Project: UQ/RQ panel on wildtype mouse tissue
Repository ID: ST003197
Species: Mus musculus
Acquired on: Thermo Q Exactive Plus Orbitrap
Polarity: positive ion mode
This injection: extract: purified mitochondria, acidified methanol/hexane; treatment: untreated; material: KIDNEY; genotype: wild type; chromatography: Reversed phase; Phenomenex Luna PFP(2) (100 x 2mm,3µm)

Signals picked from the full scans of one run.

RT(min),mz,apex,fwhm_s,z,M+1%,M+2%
5.24,610.610,9.5e4,23,-,-,-
5.24,911.733,8.9e4,22,-,-,-
5.24,767.528,4.4e4,44,-,-,-
5.24,907.676,4.3e4,6,-,-,-
5.24,908.694,3.7e4,5,-,-,-
5.24,804.554,3.5e4,8,-,-,-
5.24,753.513,3.3e4,4,-,-,-
5.25,682.600,1.1e5,4,1,54,-
5.25,867.705,1.1e5,14,-,-,-
5.25,687.548,6.7e4,4,-,-,-
5.25,902.745,6.6e4,10,1,63,-
5.25,928.755,5.2e4,13,1,81,-
5.25,739.497,5.1e4,6,-,-,-
5.25,933.687,4.1e4,7,-,-,-
5.25,703.528,4.0e4,3,-,-,-
5.25,710.631,4.0e4,7,-,-,-
5.25,704.520,3.8e4,19,-,-,-
5.26,813.667,5.8e4,4,-,-,-
5.26,920.717,5.8e4,7,-,-,-
5.26,625.636,5.6e4,6,-,-,-
5.26,688.522,4.5e4,23,-,-,-
5.27,853.733,1.0e5,7,1,62,-
5.27,827.686,8.8e4,4,-,-,-
5.27,634.457,6.9e4,34,-,-,-
5.27,664.633,6.3e4,3,-,-,-
5.27,880.771,5.2e4,12,-,-,-
5.27,879.758,5.2e4,8,-,-,-
5.27,863.752,5.1e4,11,-,-,-
5.27,842.696,4.6e4,10,-,-,-
5.27,967.780,4.0e4,4,1,60,-
5.28,862.763,1.1e5,11,-,-,-
5.28,891.701,9.3e4,8,-,-,-
5.28,889.788,7.8e4,4,-,-,-
5.28,940.758,7.5e4,7,-,-,-
5.28,941.735,6.6e4,10,-,-,-
5.28,836.743,6.5e4,10,-,-,-
5.28,839.679,6.3e4,6,-,-,-
5.28,808.714,5.5e4,8,1,58,-
5.28,684.629,5.4e4,6,1,51,-
5.28,966.754,5.0e4,6,-,-,-
5.29,865.691,8.2e4,8,1,58,-
5.29,791.544,5.6e4,15,-,-,-
5.29,937.759,5.2e4,15,-,-,-
5.29,997.728,3.6e4,3,-,-,-
5.29,931.722,3.6e4,6,-,-,-
5.30,834.729,8.2e4,9,1,54,-
5.30,848.764,6.8e4,15,1,63,66
5.30,840.692,4.0e4,11,-,-,-
5.30,800.657,3.8e4,6,-,-,-
5.30,754.673,3.5e4,4,-,-,-
5.30,642.504,3.3e4,14,1,45,-
5.31,929.752,3.5e4,7,-,-,-
5.32,917.727,1.2e5,7,-,-,-
5.32,631.622,1.1e5,9,-,-,-
5.32,686.398,8.8e4,103,1,37,-
5.32,892.697,6.4e4,7,-,-,-
5.32,876.788,4.8e4,7,-,-,-
5.32,796.678,4.6e4,7,1,63,-
5.32,774.425,4.2e4,4,-,-,-
5.32,795.693,3.6e4,6,-,-,-
5.32,771.562,3.6e4,9,-,-,-
5.32,605.619,3.3e4,4,-,-,-
5.32,971.748,3.2e4,7,-,-,-
5.33,927.748,3.2e4,4,-,-,-
5.34,768.667,1.2e5,4,-,-,-
5.34,751.609,7.2e4,5,-,-,-
5.35,666.698,7.8e4,8,1,44,-
5.35,932.793,4.5e4,17,-,-,-
5.35,882.740,4.3e4,4,-,-,-
5.36,918.727,7.6e4,9,-,-,-
5.36,900.756,7.1e4,17,1,63,-
5.36,947.711,5.8e4,8,-,-,-
5.36,680.657,4.1e4,10,-,-,-
5.36,971.780,3.9e4,6,-,-,-
5.37,631.546,7.5e4,9,-,-,-
5.37,938.778,6.0e4,12,-,-,-
5.37,696.655,4.4e4,32,1,37,-
5.37,611.611,4.3e4,24,-,-,-
5.37,746.575,4.3e4,9,-,-,-
5.37,678.678,3.5e4,6,-,-,-
5.38,828.545,6.6e4,17,-,-,-
5.38,874.772,5.5e4,8,-,-,-
5.38,949.701,4.0e4,10,-,-,-
5.38,883.709,3.6e4,9,-,-,-
5.39,930.766,4.8e4,6,-,-,-
5.39,926.770,4.2e4,30,-,-,-
5.40,885.712,4.8e4,6,-,-,-
5.40,770.563,4.1e4,9,-,-,-
5.41,838.763,8.0e4,13,-,-,-
5.41,814.685,7.8e4,12,1,69,-
5.41,871.736,6.0e4,14,1,70,-
5.41,844.720,5.3e4,11,-,-,-
5.41,829.738,4.5e4,9,-,-,-
5.41,822.747,3.3e4,13,-,-,-
5.41,899.773,3.2e4,3,-,-,-
5.42,752.533,9.3e4,17,-,-,-
5.42,809.590,5.5e4,4,-,-,-
5.42,939.786,4.4e4,12,-,-,-
5.42,927.771,3.5e4,17,-,-,-
5.42,861.464,3.5e4,3,-,-,-
5.43,705.129,6.4e4,4,1,60,54
5.43,753.560,5.7e4,5,1,71,-
5.43,936.752,5.5e4,10,-,-,-
5.43,736.660,4.3e4,7,-,-,-
5.44,744.544,9.8e4,7,1,69,-
5.44,780.633,7.4e4,4,-,-,-
5.44,738.625,7.1e4,4,-,-,-
5.44,743.537,7.1e4,8,-,-,-
5.44,746.556,5.5e4,6,-,-,-
5.44,730.561,5.2e4,38,-,-,-
5.44,650.418,3.8e4,8,-,-,-
5.44,850.767,3.7e4,9,1,42,-
5.44,781.623,3.7e4,4,-,-,-
5.44,688.606,3.5e4,5,-,-,-
5.44,614.491,3.4e4,5,-,-,-
5.45,786.612,9.9e4,60,1,57,-
5.45,658.646,8.3e4,9,-,-,-
5.45,784.580,7.7e4,81,1,47,-
5.45,881.772,7.0e4,16,1,66,-
5.45,742.540,6.5e4,7,-,-,-
5.45,736.535,5.7e4,4,1,63,-
5.45,923.773,5.6e4,8,-,-,-
5.45,937.742,4.4e4,4,-,-,-
5.45,899.757,3.9e4,6,-,-,-
5.45,650.873,3.8e4,7,1,56,-
5.45,873.767,3.7e4,13,-,-,-
5.45,816.591,3.7e4,7,-,-,-
5.46,843.712,8.6e4,13,-,-,-
5.46,762.582,3.5e4,6,-,-,-
5.46,729.557,3.2e4,7,-,-,-
5.47,710.630,5.0e4,5,1,68,-
5.47,726.596,4.2e4,6,-,-,-
5.47,636.641,3.9e4,6,-,-,-
5.48,855.747,1.0e5,13,1,62,28
5.48,935.717,4.7e4,6,1,81,-
5.48,753.550,3.7e4,5,-,-,-
5.49,904.770,9.6e4,10,1,61,-
5.49,647.420,6.8e4,5,-,-,-
5.49,930.779,6.6e4,5,1,64,-
5.49,769.555,5.5e4,30,-,-,-
5.49,614.483,4.5e4,26,-,-,-
5.49,872.734,4.1e4,6,-,-,-
5.49,777.570,3.6e4,12,-,-,-
5.50,909.703,7.6e4,18,1,73,-
5.50,940.803,6.3e4,7,1,71,-
5.50,935.709,4.9e4,18,1,77,-
5.50,947.724,3.6e4,4,-,-,-
5.52,943.766,8.5e4,4,-,-,-
5.52,737.551,5.0e4,9,-,-,-
5.52,902.691,4.0e4,10,1,52,-
5.52,874.777,3.5e4,7,-,-,-
5.52,948.715,3.3e4,6,1,74,-
5.53,878.738,9.0e4,3,1,66,-
5.53,883.703,6.9e4,9,1,72,56
5.54,836.739,1.2e5,8,1,61,-
5.54,841.697,9.6e4,19,-,-,-
5.54,611.602,3.8e4,19,-,-,-
5.55,882.756,5.9e4,6,-,-,-
5.55,790.559,5.0e4,7,-,-,-
5.55,642.511,3.6e4,22,-,-,-
5.56,824.600,1.3e5,4,1,61,25
5.56,735.575,9.4e4,68,-,-,-
5.56,994.792,7.2e4,6,1,70,-
5.57,752.514,8.1e4,205,-,-,-
5.57,736.548,6.9e4,10,-,-,-
5.57,925.748,3.9e4,5,-,-,-
5.57,762.606,3.9e4,15,-,-,-
5.57,829.547,3.5e4,18,-,-,-
5.57,901.771,3.3e4,6,-,-,-
5.58,989.698,8.8e4,4,1,77,40
5.58,972.767,4.6e4,6,-,-,-
5.58,642.504,3.3e4,9,-,-,-
5.59,939.695,4.7e4,4,1,57,-
5.59,854.732,3.2e4,8,-,-,-
5.61,804.565,4.4e4,21,1,53,-
5.61,928.751,3.3e4,10,-,-,-
5.62,965.697,9.4e4,5,1,63,-
5.62,884.717,4.6e4,6,-,-,-
5.63,985.789,3.9e4,6,1,61,-
5.68,664.656,1.2e5,6,1,45,-
5.68,646.652,1.2e5,6,1,56,31
5.68,603.441,4.1e4,5,1,45,-
5.68,622.651,3.9e4,4,1,47,-
5.69,840.701,9.0e4,21,-,-,-
5.69,645.491,6.4e4,9,1,41,17
5.69,672.527,5.4e4,296,-,-,-
5.69,713.553,4.6e4,5,1,66,36
5.69,659.508,4.3e4,7,-,-,-
5.70,660.492,4.0e4,296,-,-,-
5.70,854.571,3.3e4,10,-,-,-
5.72,864.636,3.7e4,6,-,-,-
5.72,879.590,3.4e4,16,1,76,-
5.72,837.598,3.3e4,30,-,-,-
5.73,848.667,5.6e4,3,-,-,-
5.73,867.697,4.4e4,2,-,-,-
5.73,902.704,3.2e4,10,-,-,-
5.74,847.677,9.7e4,4,-,-,-
5.75,915.668,1.2e5,5,1,49,-
5.76,804.561,4.2e4,3,1,53,-
5.77,770.575,4.6e4,39,-,-,-
5.77,975.740,4.5e4,7,1,80,-
5.77,991.719,3.4e4,5,1,66,-
5.77,767.532,3.3e4,19,-,-,-
5.78,970.790,8.9e4,6,1,77,-
5.78,913.730,4.1e4,14,-,-,-
5.78,840.761,3.3e4,9,-,-,-
5.79,866.784,1.3e5,14,1,45,-
5.79,924.783,6.6e4,17,-,-,-
5.79,965.691,4.4e4,6,-,-,-
5.79,746.590,4.1e4,6,-,-,-
5.79,601.518,3.4e4,6,-,-,-
5.80,621.630,9.4e4,9,1,50,-
5.82,852.627,1.1e5,7,1,62,-
5.82,658.511,3.9e4,290,-,-,-
5.83,845.731,6.5e4,12,-,-,-
5.83,951.738,5.7e4,7,-,-,-
5.83,777.572,3.4e4,44,-,-,-
5.83,846.746,3.3e4,11,-,-,-
5.84,889.794,1.2e5,6,-,-,-
5.84,862.759,1.2e5,8,-,-,-
5.84,692.695,8.1e4,7,1,46,-
5.84,867.717,6.9e4,4,-,-,-
5.84,774.566,4.6e4,36,-,-,-
5.84,697.651,4.3e4,14,1,34,-
5.84,937.733,4.1e4,15,-,-,-
5.85,863.775,5.6e4,8,-,-,-
5.85,647.418,3.3e4,6,-,-,-
5.86,768.554,1.0e5,59,-,-,-
5.86,753.534,3.5e4,21,-,-,-
5.87,790.541,5.1e4,9,-,-,-
5.87,816.723,4.7e4,15,1,44,-
5.87,778.574,3.7e4,64,-,-,-
5.88,610.610,8.1e4,13,1,51,-
5.88,972.797,5.0e4,12,1,72,-
5.88,820.607,5.0e4,30,-,-,-
5.88,804.563,4.7e4,44,1,60,-
5.88,774.563,4.3e4,37,-,-,-
5.88,762.591,3.8e4,9,-,-,-
5.88,879.602,3.4e4,6,-,-,-
5.89,912.744,4.4e4,10,-,-,-
5.89,794.511,4.1e4,26,-,-,-
5.89,829.556,4.0e4,28,-,-,-
5.89,601.436,3.4e4,26,2,64,-
5.89,839.771,3.4e4,11,-,-,-
5.90,636.668,1.0e5,5,1,46,-
5.90,678.677,8.6e4,9,1,50,18
5.90,769.560,4.8e4,34,-,-,-
5.90,887.718,3.3e4,11,-,-,-
5.91,882.763,5.7e4,8,1,82,-
5.93,660.668,4.8e4,11,1,52,18
5.94,856.736,9.1e4,7,1,63,-
5.94,838.765,5.5e4,9,-,-,-
5.95,796.540,4.1e4,9,1,44,-
5.96,915.678,1.1e5,6,-,-,-
5.96,830.725,5.8e4,6,1,57,19
5.96,744.568,5.1e4,55,-,-,-
5.96,996.806,4.8e4,6,1,68,-
5.96,893.801,4.2e4,3,-,-,-
5.97,688.522,5.3e4,251,-,-,-
5.97,961.788,4.1e4,7,1,56,-
5.97,702.537,3.9e4,95,-,-,-
5.98,886.719,3.7e4,6,-,-,-
5.99,906.807,4.5e4,12,1,50,56
5.99,932.816,3.4e4,10,-,-,-
6.01,610.602,8.3e4,17,-,-,-
6.02,773.556,1.0e5,41,-,-,-
6.02,885.706,3.9e4,15,-,-,-
6.03,889.656,4.2e4,7,-,-,-
6.04,944.688,3.9e4,4,-,-,-
6.04,886.734,3.7e4,7,-,-,-
6.06,861.679,8.6e4,7,-,-,-
6.11,865.658,1.1e5,9,-,-,-
6.11,895.726,1.0e5,8,-,-,-
6.12,823.680,7.4e4,8,1,57,23
6.12,904.722,3.9e4,6,-,-,-
6.13,792.716,5.7e4,7,1,50,-
6.13,959.682,5.4e4,9,1,71,61
6.14,796.522,5.0e4,14,-,-,-
6.15,869.717,6.4e4,7,-,-,-
6.15,604.604,5.0e4,3,-,-,-
6.15,907.647,3.9e4,21,-,-,-
6.15,854.582,3.5e4,32,-,-,-
6.15,687.396,3.4e4,7,1,38,-
6.16,866.664,7.6e4,7,1,61,-
6.16,817.454,5.9e4,68,-,-,-
6.16,864.775,5.3e4,7,-,-,-
6.16,779.151,5.3e4,5,1,72,69
6.16,833.572,4.0e4,2,-,-,-
6.16,643.369,3.8e4,36,-,-,-
6.16,879.591,3.7e4,13,1,70,-
6.16,669.423,3.5e4,83,-,-,-
6.16,774.445,3.4e4,63,-,-,-
6.17,933.668,6.0e4,8,1,54,47
6.17,767.532,3.4e4,97,-,-,-
6.18,686.539,4.1e4,89,-,-,-
6.18,723.511,3.9e4,89,-,-,-
6.22,984.275,5.6e4,35,1,47,22
6.22,833.585,4.7e4,49,-,-,-
6.22,762.596,3.6e4,10,-,-,-
6.22,829.552,3.5e4,31,1,73,-
6.23,796.542,4.2e4,6,-,-,-
6.24,920.853,5.9e4,9,-,-,-
6.24,756.553,4.3e4,74,-,-,-
6.24,970.722,3.5e4,10,1,56,-
6.25,972.803,4.4e4,6,-,-,-
6.26,918.841,9.5e4,7,1,61,-
6.27,796.677,3.7e4,4,-,-,-
6.31,943.715,1.0e5,9,-,-,-
6.31,983.278,9.1e4,37,-,-,-
6.31,895.729,4.6e4,6,-,-,-
6.32,944.701,6.8e4,6,-,-,-
6.32,884.780,5.4e4,9,-,-,-
6.32,737.552,3.7e4,79,-,-,-
6.33,610.602,7.4e4,23,-,-,-
6.33,858.774,5.5e4,8,-,-,-
6.33,820.613,3.7e4,17,-,-,-
6.34,919.678,3.3e4,5,-,-,-
6.35,889.723,4.8e4,8,-,-,-
6.36,865.699,8.5e4,6,-,-,-
6.39,908.764,3.5e4,5,1,78,54
6.41,790.549,3.7e4,7,-,-,-
6.45,951.828,4.4e4,7,1,37,-
6.45,809.587,3.7e4,28,-,-,-
6.45,804.577,3.6e4,14,-,-,-
6.46,969.729,9.1e4,7,1,75,37
6.46,985.693,3.5e4,8,1,76,81
6.48,918.688,9.1e4,8,-,-,-
6.48,746.574,3.5e4,34,-,-,-
6.48,820.601,3.4e4,17,-,-,-
6.53,862.712,6.2e4,5,-,-,-
6.54,961.695,7.4e4,11,1,73,60
6.54,604.608,5.3e4,22,1,40,-
6.54,796.525,4.6e4,166,-,-,-
6.56,631.629,9.8e4,14,-,-,-
6.56,601.531,6.2e4,3,-,-,-
6.56,625.399,3.9e4,158,-,-,-
6.56,679.485,3.8e4,250,-,-,-
6.56,755.575,3.6e4,7,-,-,-
6.58,756.565,3.5e4,9,-,-,-
6.60,880.756,4.6e4,10,-,-,-
6.62,935.685,8.1e4,13,1,59,52
6.64,841.677,8.4e4,9,1,67,33
6.64,896.713,5.0e4,9,-,-,-
6.70,773.565,4.1e4,24,-,-,-
6.70,642.515,4.0e4,58,-,-,-
6.71,756.551,3.8e4,26,-,-,-
6.72,790.552,3.4e4,14,-,-,-
6.74,909.672,3.5e4,18,-,-,-
6.75,946.721,6.9e4,20,1,52,-
6.75,610.615,6.1e4,9,1,43,-
6.75,956.777,4.1e4,14,1,50,-
6.76,771.643,4.0e4,17,1,50,-
6.76,642.506,3.4e4,16,-,-,-
6.77,950.826,1.1e5,10,1,80,36
6.77,945.730,1.0e5,13,-,-,-
6.77,971.747,4.5e4,12,1,98,44
6.79,714.591,3.5e4,9,-,-,-
6.82,612.608,1.2e5,12,1,50,-
6.83,907.720,8.3e4,8,1,61,-
6.83,686.395,6.2e4,9,-,-,-
6.83,912.812,4.4e4,12,1,74,-
6.83,909.698,3.8e4,6,-,-,-
6.83,819.602,3.7e4,60,1,76,-
6.83,883.697,3.6e4,9,-,-,-
6.83,879.585,3.3e4,13,-,-,-
6.83,917.735,3.2e4,4,-,-,-
6.85,891.743,9.9e4,7,1,63,-
6.85,878.736,3.5e4,14,-,-,-
6.86,865.731,1.1e5,7,1,64,-
6.86,881.704,7.9e4,6,1,67,-
6.87,665.589,3.4e4,14,-,-,-
6.88,834.759,9.9e4,7,1,54,25
6.88,839.718,6.3e4,7,1,72,-
6.88,855.696,3.3e4,7,-,-,-
6.90,742.626,3.5e4,12,-,-,-
6.92,952.840,3.5e4,12,1,49,-
6.93,612.552,6.6e4,7,1,37,-
6.93,611.594,5.9e4,8,-,-,-
6.93,817.476,4.3e4,4,-,-,-
6.94,626.581,3.8e4,33,1,49,-
6.96,692.618,6.4e4,15,1,51,-
6.96,817.451,4.0e4,15,-,-,-
6.97,951.836,5.6e4,14,-,-,-
6.98,638.595,7.8e4,4,-,-,-
6.98,955.776,6.1e4,7,-,-,-
6.99,956.767,4.0e4,6,1,51,-
7.02,963.717,7.1e4,11,1,90,-
7.04,931.769,9.0e4,16,1,63,-
7.05,644.497,6.3e4,303,-,-,-
7.05,928.845,5.6e4,9,-,-,-
7.05,947.747,4.3e4,31,-,-,-
7.06,926.818,8.9e4,29,1,63,-
7.06,634.455,8.0e4,257,-,-,-
7.06,965.711,4.1e4,17,-,-,-
7.06,948.738,3.3e4,18,-,-,-
7.07,601.527,1.1e5,7,-,-,-
7.07,602.517,4.9e4,7,-,-,-
7.11,898.742,5.5e4,14,-,-,-
7.13,877.807,8.1e4,9,-,-,-
7.15,628.604,8.0e4,47,1,39,-
